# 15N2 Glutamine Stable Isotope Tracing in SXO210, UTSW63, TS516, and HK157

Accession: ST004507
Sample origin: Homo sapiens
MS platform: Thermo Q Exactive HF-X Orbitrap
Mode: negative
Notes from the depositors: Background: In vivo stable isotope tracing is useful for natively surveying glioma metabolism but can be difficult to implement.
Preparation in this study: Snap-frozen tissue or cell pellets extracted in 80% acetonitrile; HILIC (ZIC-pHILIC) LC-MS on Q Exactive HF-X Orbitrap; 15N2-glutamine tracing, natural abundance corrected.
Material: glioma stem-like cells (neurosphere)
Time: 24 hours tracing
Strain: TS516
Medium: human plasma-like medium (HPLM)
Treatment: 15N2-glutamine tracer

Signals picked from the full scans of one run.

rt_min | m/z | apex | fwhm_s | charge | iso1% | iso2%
5.97 | 159.965 | 9.9e4 | 19 | - | - | -
5.97 | 347.932 | 9.3e4 | 6 | - | - | -
5.97 | 157.970 | 9.0e4 | 16 | - | - | -
5.97 | 249.955 | 7.1e4 | 6 | - | - | -
5.97 | 281.903 | 6.9e4 | 7 | - | - | -
5.97 | 331.959 | 6.0e4 | 7 | - | - | -
5.98 | 143.991 | 5.3e5 | 22 | - | - | -
5.98 | 89.024 | 4.9e5 | 42 | - | - | -
5.98 | 101.981 | 1.5e5 | 13 | - | - | -
5.98 | 363.906 | 7.3e4 | 7 | - | - | -
5.98 | 321.896 | 6.7e4 | 5 | - | - | -
5.98 | 305.922 | 6.4e4 | 6 | - | - | -
6.00 | 72.993 | 7.0e5 | 9 | - | - | -
6.00 | 109.004 | 6.9e5 | 23 | - | - | -
6.00 | 119.947 | 1.4e5 | 29 | - | - | -
6.02 | 286.916 | 8.6e4 | 8 | - | - | -
6.02 | 302.890 | 8.4e4 | 8 | - | - | -
6.02 | 346.063 | 7.3e4 | 7 | - | - | -
6.02 | 243.075 | 6.8e4 | 8 | - | - | -
6.02 | 204.913 | 6.0e4 | 9 | - | - | -
6.02 | 466.896 | 5.7e4 | 6 | - | - | -
6.02 | 362.037 | 5.7e4 | 6 | - | - | -
6.02 | 105.019 | 4.4e4 | 22 | - | - | -
6.04 | 141.048 | 1.7e5 | 14 | - | - | -
6.04 | 302.099 | 5.0e4 | 12 | - | - | -
6.04 | 324.081 | 4.9e4 | 8 | - | - | -
6.06 | 232.045 | 9.7e4 | 8 | - | - | -
6.06 | 288.060 | 8.3e4 | 12 | - | - | -
6.06 | 336.030 | 5.7e4 | 9 | - | - | -
6.08 | 243.062 | 2.8e5 | 9 | - | - | -
6.08 | 285.085 | 2.5e5 | 10 | 1 | 16 | -
6.08 | 241.038 | 1.5e5 | 13 | - | - | -
6.08 | 301.059 | 1.4e5 | 10 | - | - | -
6.08 | 323.041 | 1.1e5 | 12 | - | - | -
6.08 | 307.067 | 1.1e5 | 12 | - | - | -
6.08 | 133.015 | 6.2e4 | 10 | - | - | -
6.10 | 187.001 | 2.8e5 | 5 | - | - | -
6.10 | 225.064 | 2.3e5 | 12 | - | - | -
6.10 | 160.061 | 1.4e5 | 8 | - | - | -
6.10 | 151.026 | 1.1e5 | 10 | - | - | -
6.10 | 156.993 | 9.9e4 | 41 | - | - | -
6.10 | 352.004 | 5.5e4 | 9 | - | - | -
6.10 | 142.066 | 4.9e4 | 8 | - | - | -
6.10 | 151.039 | 4.7e4 | 8 | - | - | -
6.12 | 150.042 | 8.4e5 | 5 | 1 | 6 | -
6.12 | 315.096 | 1.5e5 | 8 | - | - | -
6.12 | 116.050 | 1.4e5 | 8 | - | - | -
6.12 | 193.009 | 1.4e5 | 9 | - | - | -
6.12 | 224.851 | 1.1e5 | 9 | - | - | -
6.12 | 71.014 | 1.1e5 | 8 | - | - | -
6.12 | 146.983 | 9.8e4 | 9 | - | - | -
6.12 | 179.056 | 9.7e4 | 6 | - | - | -
6.12 | 262.055 | 8.2e4 | 5 | - | - | -
6.12 | 288.986 | 8.2e4 | 6 | - | - | -
6.12 | 372.989 | 7.5e4 | 9 | - | - | -
6.12 | 300.112 | 7.2e4 | 6 | - | - | -
6.12 | 331.070 | 7.1e4 | 7 | - | - | -
6.12 | 351.007 | 6.7e4 | 8 | - | - | -
6.12 | 336.971 | 6.7e4 | 9 | - | - | -
6.12 | 374.968 | 5.8e4 | 10 | - | - | -
6.12 | 153.030 | 5.6e4 | 10 | - | - | -
6.12 | 236.978 | 5.3e4 | 5 | - | - | -
6.12 | 368.976 | 4.8e4 | 30 | - | - | -
6.14 | 217.012 | 5.1e5 | 6 | - | - | -
6.14 | 87.009 | 4.7e5 | 13 | - | - | -
6.14 | 174.002 | 3.6e5 | 8 | - | - | -
6.14 | 115.020 | 2.6e5 | 7 | - | - | -
6.14 | 129.017 | 2.5e5 | 8 | - | - | -
6.14 | 211.020 | 1.6e5 | 9 | - | - | -
6.14 | 247.013 | 1.5e5 | 7 | - | - | -
6.14 | 320.997 | 1.5e5 | 7 | - | - | -
6.14 | 208.983 | 1.5e5 | 9 | - | - | -
6.14 | 290.986 | 1.4e5 | 8 | - | - | -
6.14 | 133.031 | 1.4e5 | 7 | - | - | -
6.14 | 157.011 | 1.3e5 | 9 | - | - | -
6.14 | 189.057 | 1.1e5 | 7 | - | - | -
6.14 | 260.057 | 1.1e5 | 7 | - | - | -
6.14 | 270.975 | 9.3e4 | 7 | - | - | -
6.14 | 277.024 | 9.2e4 | 6 | - | - | -
6.14 | 192.998 | 8.9e4 | 6 | - | - | -
6.14 | 241.030 | 8.2e4 | 6 | - | - | -
6.14 | 257.004 | 7.5e4 | 7 | - | - | -
6.14 | 261.046 | 7.4e4 | 5 | - | - | -
6.14 | 269.087 | 7.3e4 | 3 | - | - | -
6.14 | 114.024 | 7.2e4 | 8 | - | - | -
6.14 | 277.073 | 6.8e4 | 7 | - | - | -
6.14 | 403.000 | 6.0e4 | 19 | - | - | -
6.14 | 313.039 | 5.4e4 | 9 | - | - | -
6.14 | 198.021 | 4.9e4 | 6 | - | - | -
6.14 | 211.008 | 4.7e4 | 6 | - | - | -
6.14 | 308.939 | 4.4e4 | 8 | - | - | -
6.16 | 73.030 | 7.5e5 | 8 | - | - | -
6.16 | 148.043 | 7.3e5 | 8 | 1 | 6 | 4
6.16 | 233.021 | 2.0e5 | 9 | - | - | -
6.16 | 231.036 | 1.4e5 | 9 | - | - | -
6.16 | 226.994 | 1.0e5 | 9 | - | - | -
6.16 | 275.012 | 1.0e5 | 9 | - | - | -
6.16 | 224.848 | 9.7e4 | 15 | - | - | -
6.16 | 292.965 | 8.3e4 | 9 | - | - | -
6.16 | 253.030 | 8.2e4 | 10 | - | - | -
